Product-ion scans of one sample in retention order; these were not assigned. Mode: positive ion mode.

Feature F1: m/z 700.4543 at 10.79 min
104.1029 = 148
124.9974 = 506
184.0723 = 243
503.3118 = 107
559.4520 = 87
639.3555 = 98
682.4376 = 103
685.5589 = 89
698.4376 = 246
700.4559 = 999

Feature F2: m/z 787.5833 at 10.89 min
109.1316 = 35
120.9683 = 36
185.0889 = 49
398.1999 = 32
487.2689 = 33
647.5291 = 35
649.5041 = 50
772.5710 = 92
785.5850 = 39
787.5902 = 999

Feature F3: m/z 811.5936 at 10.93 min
104.1018 = 76
124.9933 = 207
133.0988 = 57
277.2039 = 47
446.3471 = 47
534.3535 = 54
658.3781 = 50
672.9127 = 79
757.4990 = 47
811.5928 = 999

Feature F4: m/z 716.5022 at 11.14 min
95.0797 = 31
109.1014 = 46
123.1124 = 27
124.9959 = 89
184.0725 = 60
575.5010 = 999
576.5019 = 459
577.5031 = 199
578.5174 = 61
714.4693 = 730

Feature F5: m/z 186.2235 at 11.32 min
128.1437 = 288
130.1589 = 999
131.1633 = 256
186.2198 = 179

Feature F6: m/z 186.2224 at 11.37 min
96.0642 = 160
128.1360 = 100
130.1560 = 999
131.1759 = 33

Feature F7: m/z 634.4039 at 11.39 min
98.9793 = 39
124.9972 = 67
184.0798 = 50
491.3695 = 95
492.3957 = 31
493.3634 = 66
495.3939 = 35
616.4000 = 61
619.3952 = 32
634.4018 = 999

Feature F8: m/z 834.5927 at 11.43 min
105.1173 = 115
163.0046 = 72
184.0816 = 107
267.9801 = 80
375.0616 = 74
470.3663 = 72
507.7364 = 103
575.4828 = 152
780.5669 = 84
834.5833 = 999

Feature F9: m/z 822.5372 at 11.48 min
106.0935 = 82
125.0335 = 82
479.3148 = 87
617.4255 = 123
709.4612 = 91
763.4379 = 181
764.4745 = 495
765.4705 = 132
806.5549 = 91
822.5447 = 999

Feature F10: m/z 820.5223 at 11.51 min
283.9952 = 107
536.9612 = 86
761.4555 = 150
762.4724 = 189
763.4441 = 282
763.7985 = 68
764.4729 = 160
772.3025 = 89
817.4647 = 72
820.5281 = 999

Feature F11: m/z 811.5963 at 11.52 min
107.1120 = 81
126.9740 = 72
185.0909 = 92
423.3156 = 83
467.8486 = 89
591.3831 = 94
759.4974 = 72
768.5499 = 133
796.5668 = 109
811.5978 = 999

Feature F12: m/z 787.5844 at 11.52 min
105.0660 = 67
124.9962 = 106
146.9765 = 83
185.0763 = 99
297.8188 = 46
311.3271 = 47
599.4870 = 67
729.4901 = 65
731.5066 = 53
787.5887 = 999

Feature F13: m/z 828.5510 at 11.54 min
95.0799 = 386
105.0658 = 209
107.0814 = 254
282.2637 = 313
339.2870 = 227
451.3098 = 218
634.3705 = 213
675.4437 = 359
676.4477 = 254
828.5557 = 999

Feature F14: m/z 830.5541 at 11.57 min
124.9945 = 719
146.9739 = 617
184.0778 = 884
635.4061 = 503
636.4071 = 853
676.4476 = 668
677.4905 = 458
771.5011 = 356
773.4871 = 636
830.5584 = 999

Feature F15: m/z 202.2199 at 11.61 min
86.0914 = 40
100.1092 = 635
101.1149 = 33
142.0555 = 26
142.1585 = 999
143.1639 = 134
146.1739 = 69
160.1111 = 28
202.2210 = 61

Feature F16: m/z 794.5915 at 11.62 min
104.1048 = 75
115.0720 = 39
125.0034 = 116
184.0714 = 60
653.5419 = 72
654.5645 = 65
655.5539 = 40
782.5637 = 30
784.5917 = 42
794.5953 = 999

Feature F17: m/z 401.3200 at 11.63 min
96.0837 = 227
103.0335 = 296
133.0979 = 227
142.1496 = 423
277.2096 = 999
278.2157 = 714
295.2191 = 291
365.3141 = 660
382.3483 = 301
399.2953 = 280

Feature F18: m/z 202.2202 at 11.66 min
98.0894 = 44
100.1085 = 464
128.1438 = 39
142.1587 = 999
143.1584 = 111

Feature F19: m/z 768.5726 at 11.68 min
104.1045 = 48
105.0679 = 42
124.9935 = 80
184.0741 = 79
625.5135 = 263
626.5157 = 195
627.5253 = 392
628.5348 = 186
766.5521 = 204
768.5730 = 999

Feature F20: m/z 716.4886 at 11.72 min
124.9981 = 119
184.0777 = 103
575.4984 = 505
576.5043 = 278
577.5191 = 157
578.5302 = 95
655.3207 = 43
699.4548 = 60
714.4672 = 911
716.4852 = 999

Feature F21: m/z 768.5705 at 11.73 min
119.0858 = 109
124.9952 = 143
184.0721 = 305
342.3130 = 85
625.5242 = 560
626.5153 = 451
627.5310 = 999
628.5281 = 559
629.5331 = 92
766.5569 = 265

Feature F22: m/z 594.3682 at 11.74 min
125.0012 = 130
131.1689 = 34
297.3240 = 32
393.2282 = 34
394.3019 = 35
492.5933 = 50
505.4200 = 36
535.2401 = 32
562.3514 = 33
594.3760 = 999

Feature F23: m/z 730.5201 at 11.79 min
104.1057 = 305
124.9950 = 930
184.0752 = 639
633.4223 = 596
634.4003 = 451
644.4299 = 421
645.4089 = 286
687.4877 = 268
713.4562 = 676
715.4721 = 999

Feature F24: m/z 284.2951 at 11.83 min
67.9344 = 999
217.7774 = 333

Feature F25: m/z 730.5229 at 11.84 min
125.0006 = 204
184.0762 = 230
633.3929 = 312
685.4628 = 118
686.4443 = 112
687.4915 = 107
713.4661 = 146
715.4753 = 294
728.5328 = 144
730.5328 = 999

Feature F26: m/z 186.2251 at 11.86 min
125.1129 = 72
128.1448 = 175
130.0158 = 21
130.1560 = 999
131.1577 = 163
134.0036 = 106
186.2251 = 230

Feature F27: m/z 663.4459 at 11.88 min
383.1392 = 670
384.1462 = 194
439.2020 = 266
495.2671 = 216
607.3873 = 885
608.3802 = 303
647.4139 = 155
660.4324 = 192
661.4766 = 504
663.4547 = 999

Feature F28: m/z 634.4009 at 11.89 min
124.9922 = 80
184.0691 = 83
331.2391 = 47
470.3308 = 63
495.3908 = 48
528.3689 = 76
617.4241 = 49
618.4300 = 50
632.4059 = 58
634.4012 = 999

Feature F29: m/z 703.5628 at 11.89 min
124.9937 = 190
371.0959 = 139
459.2684 = 122
503.3097 = 102
663.4551 = 119
683.5295 = 151
684.5411 = 112
700.5238 = 133
701.5557 = 357
703.5695 = 999

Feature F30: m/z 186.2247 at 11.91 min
68.9165 = 28
108.0995 = 93
109.0617 = 43
129.1404 = 93
130.1559 = 999
131.1622 = 310
152.9769 = 23
186.2262 = 534

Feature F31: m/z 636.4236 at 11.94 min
124.9968 = 277
313.7389 = 57
396.2705 = 79
412.2970 = 90
453.3029 = 62
493.3570 = 75
619.4003 = 99
634.4114 = 838
634.6138 = 86
636.4201 = 999

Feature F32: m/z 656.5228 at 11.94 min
109.0963 = 192
121.1004 = 192
324.1173 = 210
415.2606 = 201
459.2790 = 719
595.4990 = 146
639.5126 = 798
640.5050 = 472
641.4623 = 187
656.5182 = 999

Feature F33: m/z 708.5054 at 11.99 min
383.1441 = 177
439.2021 = 454
440.2083 = 85
495.2659 = 310
496.2720 = 142
607.3860 = 131
663.4506 = 999
664.4559 = 423
665.4623 = 89
708.5047 = 302

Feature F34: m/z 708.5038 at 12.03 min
383.1384 = 288
439.2012 = 391
440.2032 = 160
495.2647 = 417
607.3896 = 142
608.3755 = 105
663.4479 = 999
664.4534 = 528
665.4467 = 114
708.5071 = 289

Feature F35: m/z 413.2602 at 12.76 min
277.2116 = 172
300.8804 = 44
301.1379 = 999
302.1263 = 120
304.9426 = 100
411.3009 = 76

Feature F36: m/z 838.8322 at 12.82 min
158.9550 = 33
294.9321 = 82
295.9297 = 80
362.9242 = 31
430.9119 = 999
431.9179 = 234
432.9050 = 116
555.2684 = 41
566.8928 = 93
611.0663 = 33

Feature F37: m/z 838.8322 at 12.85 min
158.9638 = 79
219.0554 = 34
248.2470 = 29
294.9360 = 125
362.9415 = 84
363.9245 = 42
430.9119 = 999
431.1938 = 26
431.9134 = 272
448.9016 = 26

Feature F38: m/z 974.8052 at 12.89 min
158.9650 = 35
362.9234 = 21
430.9137 = 999
431.9161 = 211
432.9141 = 89
566.9032 = 100
567.0635 = 21
702.8705 = 56
703.8807 = 39

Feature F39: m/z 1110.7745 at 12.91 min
158.9661 = 138
294.9404 = 86
362.9338 = 47
430.9107 = 999
431.9179 = 50
566.8871 = 372
702.8618 = 272
838.8366 = 504
839.8359 = 88
974.8082 = 42

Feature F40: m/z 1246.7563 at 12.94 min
158.9665 = 78
294.9383 = 47
430.9112 = 999
431.9161 = 73
702.8600 = 378
838.8358 = 252
974.8112 = 538
975.8274 = 49
1110.7891 = 80
1246.7556 = 50

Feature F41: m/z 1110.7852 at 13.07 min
158.9626 = 126
430.9151 = 999
431.9167 = 42
566.8861 = 299
567.8960 = 40
702.8580 = 323
838.8382 = 512
839.8488 = 76
840.8409 = 29
974.7985 = 52

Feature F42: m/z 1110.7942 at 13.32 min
158.9636 = 89
294.9413 = 36
430.9125 = 999
431.9100 = 77
566.8865 = 316
567.8889 = 28
702.8591 = 255
838.8385 = 544
839.8479 = 64
974.8098 = 56

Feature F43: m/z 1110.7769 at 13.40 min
158.9677 = 90
294.9356 = 100
430.9115 = 999
431.9156 = 43
566.8854 = 367
567.9019 = 48
702.8688 = 238
838.8421 = 462
839.8417 = 103
974.8192 = 88

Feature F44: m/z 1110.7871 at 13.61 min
158.9653 = 129
430.9143 = 999
431.9229 = 58
432.9164 = 47
566.8864 = 402
567.9030 = 32
702.8655 = 269
838.8445 = 497
839.8354 = 102
974.8120 = 76

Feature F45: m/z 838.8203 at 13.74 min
158.9666 = 28
294.9440 = 32
430.9137 = 999
431.9190 = 268
432.9153 = 109
434.6511 = 23
448.9304 = 23
566.8928 = 70
567.8855 = 30
568.9338 = 22

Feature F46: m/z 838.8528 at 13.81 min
158.9642 = 27
159.9662 = 31
430.9121 = 999
431.9215 = 416
432.9121 = 114
566.8893 = 31

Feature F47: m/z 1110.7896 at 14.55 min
158.9622 = 137
294.9359 = 41
430.9126 = 999
431.9119 = 41
566.8893 = 352
567.8953 = 42
702.8596 = 185
838.8390 = 510
839.8381 = 70
974.8027 = 35

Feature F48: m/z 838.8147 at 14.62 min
158.9659 = 39
294.9317 = 30
430.9161 = 999
431.9163 = 184
432.9124 = 106
566.8983 = 33

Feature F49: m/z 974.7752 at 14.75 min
158.9710 = 34
294.9348 = 31
430.9117 = 999
431.9151 = 266
432.9148 = 114
566.8741 = 51
567.8856 = 31
702.8565 = 65

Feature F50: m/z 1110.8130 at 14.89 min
158.9635 = 109
430.9132 = 999
431.9146 = 90
566.8857 = 360
567.8898 = 42
702.8634 = 272
703.8684 = 31
838.8403 = 556
839.8362 = 80
974.7991 = 67

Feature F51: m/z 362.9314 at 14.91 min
105.0272 = 445
158.9624 = 999
323.1864 = 578
342.2018 = 349
360.0992 = 132
361.2185 = 457

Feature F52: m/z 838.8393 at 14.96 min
158.9639 = 27
294.9308 = 33
430.9136 = 999
431.9115 = 288
432.9163 = 106
566.8890 = 55

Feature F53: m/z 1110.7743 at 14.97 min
158.9620 = 72
294.9421 = 36
430.9120 = 999
431.9235 = 59
566.8853 = 308
567.8998 = 25
702.8589 = 293
838.8393 = 419
839.8367 = 62
974.8103 = 43

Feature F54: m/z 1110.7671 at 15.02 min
158.9641 = 151
294.9315 = 35
430.9106 = 999
431.9142 = 85
566.8912 = 304
567.8957 = 51
702.8626 = 279
838.8364 = 609
839.8359 = 65
974.8082 = 66

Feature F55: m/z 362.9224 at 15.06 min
90.9791 = 269
105.0838 = 145
158.9652 = 999
274.0217 = 178
283.0597 = 118
294.9382 = 185
346.0289 = 121
360.2914 = 135
361.2079 = 222
361.4206 = 118

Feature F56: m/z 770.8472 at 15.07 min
294.9385 = 469
362.9216 = 999
363.9341 = 103
430.9055 = 226
498.8967 = 65
627.5316 = 206
628.5610 = 63
709.4482 = 73
725.5295 = 69
768.5435 = 315

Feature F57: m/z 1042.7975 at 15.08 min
294.9380 = 358
362.9308 = 999
443.3145 = 262
498.9577 = 262
555.8561 = 282
634.8487 = 489
672.4363 = 262
706.9443 = 269
754.5641 = 255
770.8489 = 469

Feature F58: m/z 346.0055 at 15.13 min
98.0788 = 75
100.9635 = 76
111.0929 = 125
112.0999 = 557
113.0896 = 99
114.9322 = 57
145.0085 = 62
258.0359 = 199
302.0168 = 999
303.0209 = 194

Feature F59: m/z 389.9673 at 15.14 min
131.9964 = 58
273.9622 = 208
279.0133 = 54
291.9756 = 220
301.9943 = 378
321.9781 = 52
343.9836 = 59
345.9792 = 999
346.9830 = 251
389.9726 = 222

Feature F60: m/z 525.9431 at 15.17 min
132.0022 = 64
301.9989 = 42
345.9848 = 499
346.9947 = 74
387.9755 = 86
389.9711 = 999
390.9822 = 161
425.9750 = 39
481.9409 = 66
524.3815 = 45

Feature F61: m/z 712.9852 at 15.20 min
302.0012 = 259
345.9774 = 201
367.9881 = 192
389.9583 = 183
575.5022 = 379
624.9954 = 321
629.8724 = 201
668.9943 = 999
670.0071 = 368
712.9868 = 785

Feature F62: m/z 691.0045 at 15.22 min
112.1195 = 355
346.0181 = 250
358.9774 = 278
443.0650 = 255
539.9552 = 278
585.4589 = 283
603.0266 = 999
647.0344 = 705
648.0181 = 389
689.4831 = 350

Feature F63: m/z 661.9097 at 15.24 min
113.1034 = 128
146.0131 = 108
291.9597 = 173
301.9833 = 184
374.9940 = 103
389.9784 = 433
428.9692 = 115
457.9567 = 99
525.9502 = 999
526.9338 = 303

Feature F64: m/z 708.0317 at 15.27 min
113.1043 = 95
346.0081 = 150
603.0275 = 153
645.0267 = 136
647.0198 = 999
648.0306 = 202
649.0081 = 112
691.0040 = 684
692.0089 = 191
693.0193 = 96

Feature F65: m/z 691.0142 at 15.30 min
121.0233 = 163
346.0246 = 319
377.9543 = 122
603.0255 = 403
604.0347 = 135
645.0215 = 280
647.0183 = 999
648.0179 = 550
676.6613 = 138
691.0146 = 242

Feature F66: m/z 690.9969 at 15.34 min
116.0610 = 114
280.9791 = 114
346.0202 = 358
389.9684 = 267
591.0206 = 117
601.0208 = 126
603.0261 = 520
647.0247 = 999
648.0197 = 262
649.0432 = 124

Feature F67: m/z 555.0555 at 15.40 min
112.0207 = 212
125.0046 = 406
126.0112 = 251
277.0320 = 373
293.0419 = 247
324.0615 = 999
325.0508 = 178
326.0527 = 214
368.0503 = 276
396.0430 = 355

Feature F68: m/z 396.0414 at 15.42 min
180.8896 = 463
239.9199 = 372
284.9380 = 263
288.9305 = 354
324.8470 = 300
329.0460 = 500
330.8622 = 372
337.9146 = 272
350.8604 = 999
372.8992 = 272

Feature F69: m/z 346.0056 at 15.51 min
97.0698 = 94
98.0727 = 81
99.0849 = 94
111.0887 = 259
112.0989 = 835
113.1047 = 124
127.9789 = 69
258.0290 = 310
302.0181 = 999
303.0259 = 191

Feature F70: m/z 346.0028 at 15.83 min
95.0646 = 82
97.0715 = 339
97.9681 = 74
99.0889 = 195
100.9537 = 87
112.1007 = 440
133.9871 = 72
258.0240 = 134
302.0186 = 999
303.0282 = 121

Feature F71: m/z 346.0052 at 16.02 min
97.0731 = 312
98.0838 = 67
99.0859 = 178
111.1007 = 149
112.0967 = 577
130.9679 = 70
168.0283 = 53
258.0336 = 259
302.0168 = 999
303.0248 = 203

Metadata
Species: Homo sapiens
MS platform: micrOTOF-Q II
Title: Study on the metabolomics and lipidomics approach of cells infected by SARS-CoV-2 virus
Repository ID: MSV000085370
